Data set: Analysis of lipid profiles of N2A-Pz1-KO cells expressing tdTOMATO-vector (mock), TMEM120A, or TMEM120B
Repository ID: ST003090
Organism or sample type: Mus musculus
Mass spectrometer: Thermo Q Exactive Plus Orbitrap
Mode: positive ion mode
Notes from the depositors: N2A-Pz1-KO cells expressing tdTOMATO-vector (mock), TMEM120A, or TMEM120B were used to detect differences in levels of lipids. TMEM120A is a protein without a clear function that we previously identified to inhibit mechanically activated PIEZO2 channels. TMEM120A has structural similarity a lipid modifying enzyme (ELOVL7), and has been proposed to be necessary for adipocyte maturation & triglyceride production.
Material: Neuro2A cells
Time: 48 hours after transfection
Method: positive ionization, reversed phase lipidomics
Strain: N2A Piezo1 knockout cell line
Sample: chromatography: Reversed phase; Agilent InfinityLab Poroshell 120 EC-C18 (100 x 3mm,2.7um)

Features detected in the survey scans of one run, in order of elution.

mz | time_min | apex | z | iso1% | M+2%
776.5556 | 14.17 | 4.4e5 | - | - | -
1548.2307 | 14.17 | 4.4e5 | - | - | -
1558.2174 | 14.17 | 3.3e5 | - | - | -
1560.1838 | 14.18 | 1.3e6 | - | - | -
798.5902 | 14.18 | 1.2e6 | - | - | -
1628.2536 | 14.18 | 1.1e6 | - | - | -
644.5818 | 14.18 | 8.7e5 | 1 | 35 | -
806.6257 | 14.18 | 8.4e5 | - | - | -
683.4893 | 14.18 | 6.0e5 | - | - | -
1568.1949 | 14.18 | 5.5e5 | 1 | 87 | -
1920.5712 | 14.18 | 5.2e5 | - | - | -
1478.0806 | 14.18 | 4.2e5 | - | - | -
920.6362 | 14.18 | 3.9e5 | - | - | -
916.7552 | 14.18 | 3.0e5 | - | - | -
870.6543 | 14.18 | 3.0e5 | - | - | -
516.4981 | 14.18 | 2.7e5 | - | - | -
203.6559 | 14.18 | 2.3e5 | - | - | -
773.6517 | 14.19 | 1.8e6 | 1 | 53 | -
1584.1860 | 14.19 | 7.9e5 | - | - | -
1492.1271 | 14.19 | 6.0e5 | 1 | 81 | -
1562.1973 | 14.19 | 5.5e5 | - | - | -
901.7364 | 14.19 | 3.0e5 | - | - | -
592.5657 | 14.20 | 1.5e6 | 1 | 39 | -
285.2420 | 14.20 | 9.1e5 | - | - | -
563.4642 | 14.20 | 5.6e5 | - | - | -
541.4824 | 14.20 | 5.1e5 | - | - | -
782.6499 | 14.20 | 4.1e5 | - | - | -
1612.2600 | 14.20 | 3.5e5 | - | - | -
781.5929 | 14.22 | 1.7e6 | - | - | -
732.5790 | 14.22 | 1.4e6 | - | - | -
865.6504 | 14.22 | 1.0e6 | - | - | -
1629.2577 | 14.22 | 9.5e5 | 1 | 71 | -
1339.8815 | 14.22 | 9.4e5 | 1 | 81 | 41
874.6868 | 14.22 | 8.7e5 | 1 | 70 | -
1495.2225 | 14.22 | 7.2e5 | - | - | -
1919.5671 | 14.22 | 6.3e5 | - | - | -
878.6833 | 14.22 | 5.9e5 | - | - | -
827.6340 | 14.22 | 5.5e5 | - | - | -
710.5177 | 14.22 | 4.7e5 | - | - | -
1518.1393 | 14.22 | 3.8e5 | 1 | 83 | -
1561.1928 | 14.23 | 8.3e5 | - | - | -
818.5682 | 14.23 | 6.1e5 | - | - | -
1495.1824 | 14.23 | 5.3e5 | - | - | -
972.7332 | 14.23 | 5.1e5 | 1 | 70 | -
849.7405 | 14.23 | 3.7e5 | - | - | -
832.6409 | 14.23 | 2.4e5 | - | - | -
800.6705 | 14.24 | 1.7e6 | 1 | 32 | -
758.2212 | 14.24 | 1.3e6 | - | - | -
804.6373 | 14.24 | 1.2e6 | - | - | -
589.4797 | 14.24 | 1.1e6 | 1 | 37 | -
658.5397 | 14.24 | 9.9e5 | - | - | -
760.2191 | 14.24 | 7.3e5 | - | - | -
847.6888 | 14.24 | 4.3e5 | - | - | -
947.7216 | 14.24 | 3.3e5 | - | - | -
777.5592 | 14.24 | 3.0e5 | - | - | -
1545.1967 | 14.26 | 5.1e5 | - | - | -
366.2634 | 14.26 | 3.0e5 | - | - | -
549.4874 | 14.27 | 1.7e6 | 1 | 42 | -
1520.1911 | 14.27 | 9.8e5 | 1 | 83 | -
1177.8288 | 14.27 | 7.5e5 | 1 | 62 | -
567.4979 | 14.27 | 5.0e5 | - | - | -
897.6379 | 14.27 | 2.9e5 | - | - | -
774.6720 | 14.28 | 1.3e6 | 1 | 48 | -
1520.2381 | 14.28 | 1.2e6 | 1 | 90 | -
1496.2311 | 14.28 | 1.0e6 | 1 | 81 | 30
822.6011 | 14.28 | 9.6e5 | 1 | 51 | -
1546.2502 | 14.28 | 7.8e5 | 1 | 73 | -
1120.3391 | 14.28 | 5.2e5 | 1 | 50 | -
495.5244 | 14.28 | 4.6e5 | - | - | -
1614.2748 | 14.28 | 4.6e5 | - | - | -
659.5435 | 14.28 | 4.4e5 | - | - | -
860.6365 | 14.28 | 3.6e5 | - | - | -
761.2184 | 14.28 | 3.1e5 | - | - | -
767.5401 | 14.28 | 2.9e5 | - | - | -
860.6731 | 14.28 | 2.9e5 | - | - | -
542.5141 | 14.28 | 2.6e5 | - | - | -
1528.2036 | 14.28 | 2.1e5 | - | - | -
778.6484 | 14.30 | 9.8e5 | - | - | -
759.2214 | 14.30 | 9.1e5 | - | - | -
1546.2085 | 14.30 | 5.1e5 | 1 | 87 | -
580.5660 | 14.30 | 4.9e5 | - | - | -
892.6627 | 14.30 | 3.9e5 | - | - | -
826.6571 | 14.30 | 3.3e5 | - | - | -
879.6866 | 14.30 | 3.0e5 | - | - | -
593.5135 | 14.30 | 2.9e5 | - | - | -
718.5972 | 14.31 | 1.0e6 | 1 | 44 | -
572.5244 | 14.31 | 8.4e5 | - | - | -
646.5610 | 14.31 | 5.0e5 | - | - | -
694.5974 | 14.31 | 4.6e5 | - | - | -
896.6341 | 14.31 | 3.8e5 | - | - | -
576.5061 | 14.31 | 3.6e5 | - | - | -
685.5589 | 14.31 | 3.6e5 | - | - | -
699.2549 | 14.31 | 3.6e5 | - | - | -
825.6836 | 14.31 | 2.6e5 | - | - | -
1479.1511 | 14.31 | 1.9e5 | - | - | -
1082.2632 | 14.32 | 9.3e5 | 1 | 37 | -
615.4952 | 14.32 | 7.9e5 | 1 | 35 | -
889.3292 | 14.32 | 3.7e5 | - | - | -
1247.8332 | 14.32 | 2.9e5 | - | - | -
689.5747 | 14.32 | 2.8e5 | - | - | -
